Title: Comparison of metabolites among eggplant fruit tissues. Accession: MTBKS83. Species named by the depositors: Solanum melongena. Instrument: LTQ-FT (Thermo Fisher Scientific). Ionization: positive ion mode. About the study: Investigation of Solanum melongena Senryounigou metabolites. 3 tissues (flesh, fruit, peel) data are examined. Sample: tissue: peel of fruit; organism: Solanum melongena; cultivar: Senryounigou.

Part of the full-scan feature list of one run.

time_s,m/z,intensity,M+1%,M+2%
2615,703.510,8.8e2,-,-
2615,625.291,8.0e2,-,-
2615,608.775,7.1e2,-,-
2618,377.041,2.7e3,-,-
2618,1118.640,2.5e3,-,-
2618,655.513,1.7e3,-,-
2618,1104.706,1.5e3,-,-
2618,609.269,1.4e3,-,-
2618,306.742,1.3e3,-,-
2618,613.520,1.2e3,-,-
2618,613.421,9.4e2,-,-
2618,810.962,7.9e2,-,-
2620,379.038,3.7e3,-,-
2620,613.470,3.7e3,-,-
2620,1118.815,2.3e3,72,-
2620,955.559,1.9e3,-,-
2620,478.298,1.4e3,-,-
2620,387.759,1.1e3,-,-
2620,559.343,1.1e3,-,-
2620,1279.212,1.1e3,-,-
2620,756.536,5.7e2,-,-
2623,955.642,1.9e3,-,-
2623,306.739,1.6e3,-,-
2623,763.491,1.4e3,-,-
2623,1102.618,1.3e3,-,-
2623,382.029,1.2e3,-,-
2623,308.001,1.2e3,-,-
2623,937.624,1.1e3,85,-
2623,775.599,1.1e3,-,-
2623,188.017,9.8e2,-,-
2623,1119.556,9.1e2,-,-
2625,956.622,3.0e3,-,-
2625,776.583,1.4e3,-,-
2625,1132.657,1.4e3,66,-
2625,775.455,1.3e3,-,-
2625,1124.771,9.5e2,-,-
2625,306.749,9.4e2,-,-
2625,937.502,8.5e2,-,-
2625,613.534,7.9e2,-,-
2625,937.682,7.8e2,-,-
2625,776.518,7.4e2,-,-
2627,478.293,2.3e3,-,-
2627,306.735,1.8e3,-,-
2627,1135.757,1.3e3,-,-
2627,1147.760,1.0e3,-,-
2627,378.052,7.6e2,-,-
2627,378.056,5.2e2,-,-
2630,954.657,1.4e3,-,-
2630,810.326,1.1e3,-,-
2630,954.716,1.1e3,-,-
2630,379.030,8.7e2,-,-
2630,954.693,8.3e2,-,-
2630,810.390,7.9e2,-,-
2632,1132.790,2.0e3,-,-
2632,1133.710,1.7e3,-,-
2632,955.497,1.6e3,-,-
2632,1118.550,1.0e3,-,-
2632,477.293,9.5e2,-,-
2632,937.552,8.5e2,-,-
2632,625.252,7.6e2,-,-
2634,614.435,1.2e3,-,-
2634,236.179,9.2e2,-,-
2634,736.529,7.0e2,-,-
2637,376.019,2.4e3,-,-
2637,559.843,7.0e2,-,-
2639,338.334,2.2e3,-,-
2639,736.475,1.1e3,-,-
2639,338.354,9.4e2,-,-
2639,1132.576,6.3e2,-,-
2642,1118.859,1.1e3,-,-
2644,540.947,3.5e3,-,-
2647,1101.830,1.1e3,-,-
2647,704.523,1.1e3,-,-
2647,1140.703,1.0e3,89,-
2647,708.468,9.6e2,-,-
2649,1124.710,2.4e3,-,-
2649,469.354,2.3e3,-,-
2649,378.016,2.1e3,-,-
2649,376.019,2.1e3,-,-
2649,1125.645,7.8e2,-,-
2649,550.830,7.6e2,-,-
2649,117.589,7.1e2,-,-
2649,1134.795,5.4e2,-,-
2652,338.350,1.9e3,23,-
2652,338.337,1.6e3,-,-
2652,1126.686,8.3e2,-,-
2652,1132.615,7.9e2,-,-
2655,506.324,3.2e3,-,-
2655,747.519,1.2e3,-,-
2655,810.873,1.0e3,-,-
2655,743.450,6.8e2,-,-
2655,685.514,5.1e2,-,-
2657,339.345,4.2e3,-,-
2657,338.346,2.8e3,15,-
2657,613.470,1.2e3,-,-
2657,701.512,1.1e3,-,-
2657,339.337,7.8e2,-,-
2657,685.417,6.9e2,-,-
2657,810.828,5.4e2,-,-
2660,1123.708,3.5e3,-,-
